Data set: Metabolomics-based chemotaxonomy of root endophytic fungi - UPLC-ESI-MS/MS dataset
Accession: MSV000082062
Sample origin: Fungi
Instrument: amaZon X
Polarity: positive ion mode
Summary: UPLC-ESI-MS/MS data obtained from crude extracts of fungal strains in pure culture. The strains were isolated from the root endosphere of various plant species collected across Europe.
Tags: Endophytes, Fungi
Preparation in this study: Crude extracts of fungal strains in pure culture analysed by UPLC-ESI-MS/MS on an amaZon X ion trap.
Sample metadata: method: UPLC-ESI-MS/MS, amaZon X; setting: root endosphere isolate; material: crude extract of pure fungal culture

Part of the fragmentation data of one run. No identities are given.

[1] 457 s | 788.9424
m/z (Th)	Rel. Int. (%)
325.0410	1
341.0179	4
343.1107	2
353.0793	1
369.0480	6
370.0309	2
371.0836	3
387.0801	100
388.0993	6
388.9672	1
401.0416	51
402.0150	9
403.0505	57
404.0224	2
579.0488	1
595.0536	2
596.0887	1
737.0412	1
739.0587	2
740.0056	2
755.0558	1
771.0807	10
772.0856	3

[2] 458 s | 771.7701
m/z (Th)	Rel. Int. (%)
385.0794	2
386.0338	2
387.0500	4
544.9935	5
545.9859	3
577.0378	5
578.1047	3
579.0852	7
580.0798	2
581.0167	12
688.9783	2
697.0795	1
707.0593	10
708.0598	5
712.0187	1
713.1547	1
721.0837	10
722.0544	5
722.9936	1
728.3178	1
729.0826	100
730.0421	41
739.0705	11
740.0370	5
741.0383	2
753.0716	14
754.0798	8
755.1358	5

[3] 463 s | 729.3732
m/z (Th)	Rel. Int. (%)
341.0637	28
343.0555	24
344.0880	5
475.0950	5
503.0536	27
504.0800	15
505.0729	63
506.0827	17
507.0797	5
517.0813	8
519.0813	6
520.0758	7
535.0741	78
536.0594	67
537.0223	41
538.0782	9
622.9689	6
637.0540	19
638.1134	6
665.0264	34
666.0167	12
669.0566	8
679.0659	11
683.0562	6
697.0571	100
698.0757	41
711.0745	30
712.0793	11

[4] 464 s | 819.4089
m/z (Th)	Rel. Int. (%)
355.0903	9
387.0844	74
388.0547	11
401.0498	5
403.1349	5
411.1010	4
415.0851	11
417.0799	18
418.0904	3
433.0671	4
577.0703	3
727.1221	8
728.0862	4
737.1395	6
741.1634	6
755.0422	6
769.0716	21
770.0640	10
783.1171	3
787.0652	100
788.0555	31
799.0682	6
800.0309	3
801.0861	38
801.7357	3
802.0535	15
803.0451	3
813.1214	4

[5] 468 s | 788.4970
m/z (Th)	Rel. Int. (%)
324.9723	1
341.0514	2
369.0698	6
370.0263	2
371.0811	3
386.0457	1
387.0738	100
388.0944	5
401.0614	48
402.0435	11
403.0360	70
592.9641	1
595.0403	6
596.0304	1
680.8365	1
706.9815	12
739.0298	6
756.9960	2
771.0521	9
772.0829	2

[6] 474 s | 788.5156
m/z (Th)	Rel. Int. (%)
324.9710	1
341.1260	2
343.0430	3
369.0656	4
371.0142	4
385.1220	2
386.0552	1
387.0763	100
401.0473	34
402.0261	4
403.0740	68
546.9717	1
577.0511	2
592.9907	1
594.9924	4
707.0082	4
739.0208	5
768.9981	1
771.0763	11

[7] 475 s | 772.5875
m/z (Th)	Rel. Int. (%)
385.0364	9
386.0615	19
387.0524	57
389.0659	13
535.1021	8
537.0068	11
545.0717	10
549.0547	9
563.0173	11
577.0629	46
578.0348	17
579.0723	41
580.1022	16
581.0737	100
582.0435	29
697.0153	10
707.0178	8
721.1147	21
723.0343	9
729.0491	91
730.0584	31
731.0513	12
739.0574	12
740.1740	8
741.0092	12
753.0532	16
754.1797	9
755.0527	16

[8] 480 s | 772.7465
m/z (Th)	Rel. Int. (%)
386.0745	7
387.0982	100
388.0441	7
505.1116	5
535.0587	6
537.0531	7
563.0508	7
577.0682	22
578.0597	14
579.0588	30
580.0633	7
581.0483	50
582.0442	12
665.0422	5
691.0706	4
697.1398	7
707.0775	7
721.0529	16
723.0186	10
729.0847	69
730.0814	31
731.0090	15
739.0602	20
740.0815	7
741.0490	7
753.1097	16
754.0833	7
755.0435	16

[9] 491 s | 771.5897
m/z (Th)	Rel. Int. (%)
385.1050	5
505.1740	5
535.1038	8
536.1064	6
537.1021	9
545.0381	29
546.0774	7
547.1038	6
563.0682	8
577.0525	63
578.0740	36
579.0623	67
580.0692	20
581.0721	5
619.0907	6
651.0654	5
665.0284	5
697.0340	9
707.0801	48
708.1107	23
721.0808	44
722.0803	14
729.0994	100
730.0767	38
739.0660	75
740.0605	28
753.0871	48
754.1110	19

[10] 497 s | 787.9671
m/z (Th)	Rel. Int. (%)
295.0092	1
313.1130	1
341.0444	9
342.0026	2
369.0290	7
370.0343	2
387.0668	24
388.0382	2
401.0538	100
402.0470	20
403.0398	10
577.0159	6
577.9921	1
593.0890	2
595.0002	5
596.0918	1
737.0466	1
738.0201	1
739.0565	2
745.0975	2
756.9758	1
769.0504	2
771.1047	6

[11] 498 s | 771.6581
m/z (Th)	Rel. Int. (%)
385.0463	15
387.0974	18
535.0893	31
536.1439	13
537.1259	23
563.0319	18
564.0634	14
577.0662	79
578.0648	43
579.0702	100
580.1066	16
581.0756	18
619.0247	16
651.0686	35
652.0840	15
665.0546	14
678.9883	26
697.0635	43
707.0299	28
721.0605	31
722.0607	20
729.0483	72
730.0844	24
739.0430	55
740.0211	18
753.0896	44
754.1072	21
755.0762	15

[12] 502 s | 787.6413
m/z (Th)	Rel. Int. (%)
341.0330	10
355.1526	2
369.0549	8
387.0736	10
388.0109	2
401.0446	100
402.0510	18
403.0486	3
544.8778	1
577.0422	7
578.0215	1
595.0839	3
680.9518	1
737.0478	3
737.9058	2
739.0122	10
745.0998	1
769.0408	3
770.0990	1
770.9570	2

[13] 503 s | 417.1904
m/z (Th)	Rel. Int. (%)
119.1221	9
133.1348	2
150.0943	1
163.0088	1
167.1091	2
178.0545	12
181.0873	2
193.0290	43
194.0310	4
195.0455	4
223.0527	6
225.0578	100
226.0925	17
247.0802	1
277.0611	1
295.0775	3
343.1489	2
357.1865	1
383.1877	2
385.0681	5
386.0113	1
397.1475	5
398.2022	3

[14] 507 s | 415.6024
m/z (Th)	Rel. Int. (%)
117.1058	1
119.1286	100
120.1236	8
127.0871	8
133.1185	12
135.0822	2
145.0988	1
151.0855	3
171.0923	2
178.0029	2
193.0415	10
225.0847	13
246.8089	1
247.1290	5
248.0914	1
251.1047	3
252.2410	1
258.7478	1
259.0490	3
277.0450	11
279.0694	4
295.0642	47
296.1001	3
342.2314	2
355.2487	1
396.2421	3
397.1314	15
398.1734	4

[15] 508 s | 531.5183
m/z (Th)	Rel. Int. (%)
187.0893	3
199.0312	4
220.1186	20
221.1430	3
235.1289	68
236.1633	12
237.1249	14
238.1315	3
243.0628	33
244.0683	4
245.1332	3
247.0267	3
259.0294	3
261.1071	12
277.1080	7
279.0949	14
295.0441	7
307.0854	80
308.1313	15
395.1179	2
397.1425	48
398.2231	10
411.1422	100
412.1078	21
413.2368	3
415.1857	3
513.1779	5
514.0765	2

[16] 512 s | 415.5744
m/z (Th)	Rel. Int. (%)
117.1369	3
119.1374	100
120.1229	8
127.0437	8
133.0817	15
134.1105	2
151.1449	5
165.0679	2
177.9871	2
181.1635	2
193.0272	11
217.0689	3
223.0605	1
223.9977	2
225.0435	30
247.0681	5
248.1148	2
251.1801	1
259.0920	6
277.1039	15
278.1877	2
279.0590	6
295.0684	40
296.0395	5
342.2304	1
396.2509	3
397.1403	17
398.0598	3

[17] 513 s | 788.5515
m/z (Th)	Rel. Int. (%)
341.0786	5
355.1172	3
369.0693	4
371.1165	4
385.1343	4
387.0821	100
401.0565	59
402.0627	12
403.0730	71
545.1085	3
549.0756	6
577.0771	41
578.0550	16
579.0591	4
593.0532	6
594.0724	4
595.0508	19
596.0559	6
707.0181	4
737.0717	14
737.9500	4
739.0352	23
755.1174	12
756.0602	5
757.2057	3
769.0601	14
770.0657	5
771.1086	35

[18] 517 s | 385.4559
m/z (Th)	Rel. Int. (%)
119.1246	2
130.1536	1
131.0975	2
135.1391	2
145.1251	26
146.1337	3
147.1215	1
149.0725	1
159.1406	4
165.1142	9
167.1018	14
168.0839	1
173.1734	2
177.0406	7
179.1003	3
191.1967	5
201.1649	26
202.1509	3
203.1612	4
215.1770	2
325.1485	3
326.1353	1
349.2112	1
367.1896	100
368.1964	27
369.1474	3

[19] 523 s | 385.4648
m/z (Th)	Rel. Int. (%)
115.1150	1
119.0595	1
121.0717	1
131.1576	3
143.1002	1
145.1407	28
146.1455	3
147.1015	2
149.1149	2
159.1541	5
165.0514	8
167.0630	18
177.0622	6
179.0732	2
191.1929	5
195.0323	2
201.1483	23
202.1713	4
203.1491	4
213.1698	1
215.1971	4
216.1478	1
303.2349	1
325.1633	3
367.2248	100
368.2032	25
369.2101	4

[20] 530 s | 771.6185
m/z (Th)	Rel. Int. (%)
385.0786	8
387.0224	7
505.0374	6
535.0782	9
545.0117	11
559.0563	6
560.0730	7
563.0729	9
577.0271	43
578.1001	23
579.0784	54
580.1240	9
581.0784	9
679.0331	9
689.0688	13
697.0948	13
707.1142	16
708.1005	9
721.0417	56
722.1097	28
723.0624	7
729.0646	8
739.0542	97
740.0676	38
741.1100	15
753.0743	100
754.0883	46
755.1017	16

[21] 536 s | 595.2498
m/z (Th)	Rel. Int. (%)
195.0425	3
209.0493	5
210.0099	2
367.2671	2
369.0515	6
385.0650	13
386.0804	3
387.0804	10
388.1187	2
399.0556	2
400.1424	3
401.0447	100
402.0345	19
403.0674	7
503.2114	3
521.1650	5
533.1321	2
534.2091	2
535.0082	4
549.1063	2
553.0508	2
563.0907	5
564.1630	2
565.2724	2
576.0010	3
577.0469	14
578.0154	5
579.0145	3

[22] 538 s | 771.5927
m/z (Th)	Rel. Int. (%)
343.0851	6
385.1634	6
505.0795	6
535.0490	10
536.0552	6
537.1017	5
545.0710	7
561.1199	6
563.0758	13
577.0590	44
578.0430	29
579.0857	54
580.0887	19
581.1759	6
651.0878	6
679.1131	7
707.1008	9
708.0749	5
721.0606	73
722.0583	28
723.0090	6
729.0932	6
739.0758	97
740.0399	35
741.0389	8
753.0664	100
754.0695	36
755.0447	11

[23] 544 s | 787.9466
m/z (Th)	Rel. Int. (%)
263.0960	2
325.0324	1
341.0695	6
342.0428	1
369.0362	10
370.1149	1
370.9755	4
385.0891	3
386.0562	1
387.0711	42
388.0847	1
401.0364	100
402.0473	25
403.0366	29
545.0180	1
577.0479	4
592.9404	2
594.0117	2
594.7418	2
595.0217	9
703.0244	2
704.9200	1
739.0172	2
746.2372	1
755.0368	2
760.3350	1
769.0898	5
771.0755	24

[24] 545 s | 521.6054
m/z (Th)	Rel. Int. (%)
145.0752	5
165.0165	15
167.1003	4
179.0641	5
191.0566	7
201.1704	9
202.9995	4
205.1997	4
213.1043	6
217.1738	5
237.0786	4
245.0857	5
273.2092	4
337.1902	9
367.1830	100
368.1905	33
369.2175	8
379.1454	5
385.1801	39
386.0903	4
406.1783	4
457.1150	6
457.7482	4
475.0558	5
485.1980	11
503.2206	50
504.1407	17
505.0696	9

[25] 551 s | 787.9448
m/z (Th)	Rel. Int. (%)
299.0247	1
341.0381	8
342.0011	1
369.0208	10
369.9831	2
371.0265	2
385.0528	2
387.0766	33
388.1103	2
389.1493	2
401.0501	100
402.0490	18
403.0658	25
577.0564	4
592.9961	2
595.0032	7
596.0262	2
721.1024	2
727.0829	2
736.9904	1
739.0468	2
744.9946	2
755.0496	3
757.0298	1
769.0611	2
771.1169	23
778.1781	1
785.0939	2

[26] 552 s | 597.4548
m/z (Th)	Rel. Int. (%)
233.1192	6
367.1982	7
368.2546	3
379.1991	3
385.1900	6
386.0515	3
397.2953	3
398.1963	3
403.0705	3
461.2519	3
467.2422	3
477.3229	3
485.2278	13
486.2229	4
503.2575	50
504.2254	24
511.1666	3
521.2153	100
522.2164	37
523.2125	7
535.2572	20
536.1891	8
547.1403	7
553.2599	30
554.1804	8
565.1857	21
566.1788	5
579.1732	9

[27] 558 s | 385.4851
m/z (Th)	Rel. Int. (%)
121.1635	1
131.1740	3
133.1154	1
145.1175	22
146.0746	2
149.1353	2
159.1824	5
165.0241	9
167.0684	16
168.0615	1
169.0336	1
177.0569	5
179.0430	3
191.1489	5
193.0183	2
195.0443	9
201.1218	20
202.1304	4
203.1819	3
215.1679	3
245.1281	1
299.1402	1
325.1523	4
355.0562	1
366.1564	1
367.1918	100
368.2144	25
369.1992	3

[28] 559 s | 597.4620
m/z (Th)	Rel. Int. (%)
233.0809	4
330.3881	6
367.2148	10
379.1375	6
385.1896	10
387.0988	5
398.3290	4
485.2286	15
503.2124	57
504.2275	22
505.1867	5
521.2445	100
522.2521	30
523.2021	5
529.1750	4
535.2020	21
536.1861	9
547.1626	5
548.1965	6
553.2473	46
554.1982	9
555.0939	8
561.1572	6
565.1652	26
578.0363	8
579.1801	11
580.1687	4
581.1538	4

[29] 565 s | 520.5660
m/z (Th)	Rel. Int. (%)
184.0605	100
185.0814	5
367.2048	2
502.3271	95
503.2753	28
504.2426	6

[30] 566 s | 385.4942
m/z (Th)	Rel. Int. (%)
131.1500	3
145.1123	25
146.1772	3
147.1856	1
149.0877	2
153.0795	1
159.1599	4
165.0992	10
167.0888	15
168.0764	1
177.0908	6
179.0711	2
186.0365	1
191.1947	5
192.2230	1
193.0883	3
195.0700	9
201.1491	23
202.1436	3
203.1642	5
325.1107	2
355.0782	1
366.2292	3
367.1988	100
368.2028	27
369.1663	3
378.1122	1
378.4225	1

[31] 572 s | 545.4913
m/z (Th)	Rel. Int. (%)
443.1980	7
455.1985	5
458.1426	4
460.1748	14
461.1700	5
467.1033	6
469.1641	5
470.1599	9
471.1442	30
472.1143	11
478.1681	6
483.1626	12
484.1458	10
485.1655	83
486.1533	23
487.1316	8
488.1994	8
497.2176	14
498.1085	5
499.1509	17
500.1408	4
501.1542	15
502.1632	5
515.1351	100
516.1592	31
517.1346	26
527.1240	78
528.1519	27

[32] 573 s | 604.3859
m/z (Th)	Rel. Int. (%)
499.0926	1
500.2166	1
502.1469	2
515.1986	3
516.2020	1
526.1193	2
529.0667	4
530.1407	2
543.2344	22
544.1716	100
545.1261	44
546.1234	11

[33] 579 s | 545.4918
m/z (Th)	Rel. Int. (%)
443.1362	7
457.2153	4
460.1576	13
467.1811	7
469.2366	4
470.1785	7
471.1551	26
472.1288	7
473.1826	6
483.1344	10
484.1356	11
485.1717	85
486.1842	27
487.1533	7
488.1387	6
489.1200	7
497.0867	11
498.1663	4
499.1653	19
500.1442	7
501.1663	16
502.1487	5
515.1656	100
516.1639	35
517.1449	15
527.1147	58
528.1235	20
529.1011	6

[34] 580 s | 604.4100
m/z (Th)	Rel. Int. (%)
502.1793	2
515.1700	2
526.1451	2
527.2307	1
528.2155	1
529.1472	6
543.2083	15
544.1525	100
545.1432	37
546.1605	10

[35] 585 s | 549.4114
m/z (Th)	Rel. Int. (%)
161.1163	2
165.0899	5
177.0020	2
199.1045	5
201.1435	5
203.1996	3
217.1105	4
347.1567	3
349.2508	5
365.2282	16
366.2034	10
367.2248	33
368.1931	8
383.1714	8
385.2245	67
386.2471	17
397.2499	6
485.2179	98
486.2318	37
487.2121	7
503.2478	6
504.2575	3
513.1934	50
514.1793	15
515.2085	3
531.1983	100
532.2247	29
533.1866	5

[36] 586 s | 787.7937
m/z (Th)	Rel. Int. (%)
313.0648	1
341.0587	7
369.0564	10
370.0540	3
383.0165	1
386.0406	3
387.0764	18
388.0747	2
401.0401	100
402.0547	21
403.0939	10
593.0973	1
594.9849	5
596.0220	2
745.1108	3
771.1424	7

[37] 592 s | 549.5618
m/z (Th)	Rel. Int. (%)
165.0488	5
201.1671	10
215.1339	6
319.1652	4
347.1868	5
351.2221	5
365.2300	29
366.1556	5
367.1832	40
368.1768	9
383.1575	9
385.1964	60
386.2087	10
397.1944	18
415.1203	10
485.2207	100
486.1800	38
487.2115	8
489.2640	7
501.2296	16
507.1779	6
513.2148	44
514.2167	19
515.1584	6
519.2175	22
531.1857	95
532.1736	37
533.1707	25

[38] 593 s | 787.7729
m/z (Th)	Rel. Int. (%)
295.0086	1
297.0027	1
341.0549	7
342.0361	3
369.0380	10
370.0503	3
387.0645	11
388.0431	3
401.0272	100
402.0070	27
403.0540	8
576.9725	2
594.0623	1
594.9905	9
596.0823	1
738.9823	1
745.1136	3
755.0197	1
756.0406	2
769.1725	1
770.4601	1
771.1000	11

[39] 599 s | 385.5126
m/z (Th)	Rel. Int. (%)
119.1287	3
131.1148	2
135.0873	1
145.1015	23
146.1478	3
149.0044	2
159.0978	6
165.0131	9
167.0765	14
168.0228	1
177.0918	3
179.0387	2
189.0802	1
191.1644	6
193.0292	3
195.0377	9
201.1616	24
202.1199	2
203.1350	4
215.0729	3
215.2606	1
311.1180	1
325.0924	2
326.0685	1
367.2058	100
368.2025	30
369.2352	2

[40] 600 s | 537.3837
m/z (Th)	Rel. Int. (%)
163.0854	7
178.9898	4
181.0487	48
182.9808	4
189.0295	6
201.1715	8
227.1469	4
229.1608	5
296.2220	5
337.1470	4
345.1446	5
348.1739	4
357.2300	17
365.1163	6
367.2364	35
368.1393	7
383.2091	13
385.2038	8
386.0891	4
425.2371	5
473.1413	6
489.9921	4
497.2086	5
501.1722	9
518.2565	11
519.2184	100
520.2131	42
521.1121	17

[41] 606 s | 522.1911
m/z (Th)	Rel. Int. (%)
157.1617	1
165.0639	2
167.0715	1
177.1259	2
184.0673	100
185.0891	6
191.1750	1
201.1585	6
218.0174	1
257.0884	1
285.1445	2
337.1707	2
349.0670	2
366.1240	2
367.2125	28
368.1541	8
369.2005	2
379.1808	1
380.1786	1
385.1622	9
386.2487	2
452.3033	1
474.0758	2
502.1507	1
503.1914	9
504.2992	85
505.3262	27
506.3948	1

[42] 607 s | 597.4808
m/z (Th)	Rel. Int. (%)
201.1230	7
203.1093	7
217.0092	6
337.1707	9
339.1886	6
351.2111	6
367.2214	64
368.2083	15
369.1738	6
379.2282	8
385.2224	89
386.2619	31
461.2657	6
485.1912	9
503.2049	100
504.2326	49
505.2921	8
509.0914	7
511.1649	8
521.2382	94
522.2478	29
523.1901	9
529.1808	13
535.1488	7
536.2728	7
547.2128	12
553.2308	17
579.2743	7

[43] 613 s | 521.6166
m/z (Th)	Rel. Int. (%)
153.0569	2
165.0725	7
167.1182	3
175.1006	3
177.0770	4
179.1298	2
189.1532	4
191.1076	2
201.1651	10
202.2096	2
203.0988	3
205.1018	2
213.1507	2
217.1298	2
245.1298	5
301.1844	2
325.1964	1
337.2019	8
338.1570	2
367.2028	100
368.2074	30
369.2343	5
379.2140	2
385.1930	28
386.1788	6
503.2168	32
504.2241	12
505.2109	2

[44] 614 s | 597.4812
m/z (Th)	Rel. Int. (%)
191.1548	9
297.0284	8
317.1311	9
320.1432	8
339.2418	14
357.2113	17
365.2510	7
367.1830	81
368.1840	26
379.1534	9
385.1787	100
386.1927	31
477.2010	8
485.3344	11
503.2202	95
504.2252	36
505.1507	9
521.2156	100
522.2727	47
529.1155	13
530.1302	8
535.3362	8
539.2420	8
547.1530	23
548.1844	13
553.1744	28
579.2604	17
580.2003	7

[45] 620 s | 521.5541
m/z (Th)	Rel. Int. (%)
145.1276	2
153.0162	3
165.0794	6
167.0469	3
177.0124	3
179.0709	2
189.1212	3
191.1296	2
201.1477	8
203.2086	3
205.0873	2
213.1418	1
215.1105	3
217.1552	2
245.1690	4
323.1051	2
337.2213	7
343.2220	2
353.4230	2
367.2014	100
368.1906	24
369.1525	3
379.1614	3
385.2064	27
386.1978	8
503.2006	26
504.2034	9
505.2085	2

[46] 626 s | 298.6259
m/z (Th)	Rel. Int. (%)
180.0757	15
199.1783	18
240.8654	24
241.2173	11
263.1154	25
268.2410	31
269.0831	29
279.3128	100
280.1471	15
281.1057	4

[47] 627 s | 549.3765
m/z (Th)	Rel. Int. (%)
159.0696	4
165.1183	5
167.0695	3
201.1543	7
217.0691	4
347.1911	5
349.1335	5
365.2189	27
366.2055	4
367.2507	34
368.1842	11
383.1938	5
385.2264	50
386.1915	18
397.2178	5
477.2118	3
485.2115	100
486.1961	35
487.1982	9
489.2359	3
513.1912	52
514.1753	16
515.1526	4
519.2611	3
530.2544	4
531.2087	68
532.2058	32
533.0558	5

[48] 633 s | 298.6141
m/z (Th)	Rel. Int. (%)
125.0722	4
170.1782	5
180.1074	36
181.0846	6
183.1657	7
195.0531	5
201.0218	3
217.9284	3
228.0524	3
242.1779	3
243.2435	4
244.1496	11
256.1785	4
261.2255	7
268.3027	3
270.1782	4
271.0215	5
271.3096	4
279.2185	100
279.9102	41
280.8052	6
281.1597	3

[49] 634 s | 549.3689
m/z (Th)	Rel. Int. (%)
177.0811	4
191.0578	4
199.1469	8
201.1305	11
217.1179	6
233.0429	4
287.1173	5
347.2362	4
365.2178	16
366.2195	8
367.1803	30
368.2190	7
383.2448	6
385.2035	68
386.1961	18
393.1796	12
397.2065	4
425.1992	9
485.2213	100
486.2270	37
487.2402	10
513.2130	47
514.2230	20
519.1905	6
530.2316	19
531.1837	94
532.1951	43
533.3287	7

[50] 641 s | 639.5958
m/z (Th)	Rel. Int. (%)
199.0912	10
213.1045	4
229.0666	6
243.1037	13
259.9907	4
271.1017	13
272.1769	10
287.1030	24
288.0684	6
331.1196	10
347.0608	12
347.9967	5
375.1117	48
376.1760	18
384.1160	4
391.1237	18
394.0550	5
419.2115	6
513.1641	57
514.2003	28
551.1884	6
553.1949	100
554.2571	54
555.2030	17
567.1490	4
568.1909	7
620.2589	5
621.0984	6

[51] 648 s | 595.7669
m/z (Th)	Rel. Int. (%)
199.1636	8
227.1808	14
243.1087	22
257.0821	8
259.1056	11
271.1496	11
287.1069	17
331.1767	34
347.1331	13
367.2466	26
375.0753	21
385.1646	32
387.0240	11
400.9581	8
415.2348	10
469.2222	100
470.2071	34
495.2802	8
503.2328	63
509.2283	59
510.2340	23
521.2054	58
529.2129	11
547.1985	15
553.2885	16
565.1641	11
577.0137	18
579.2366	17
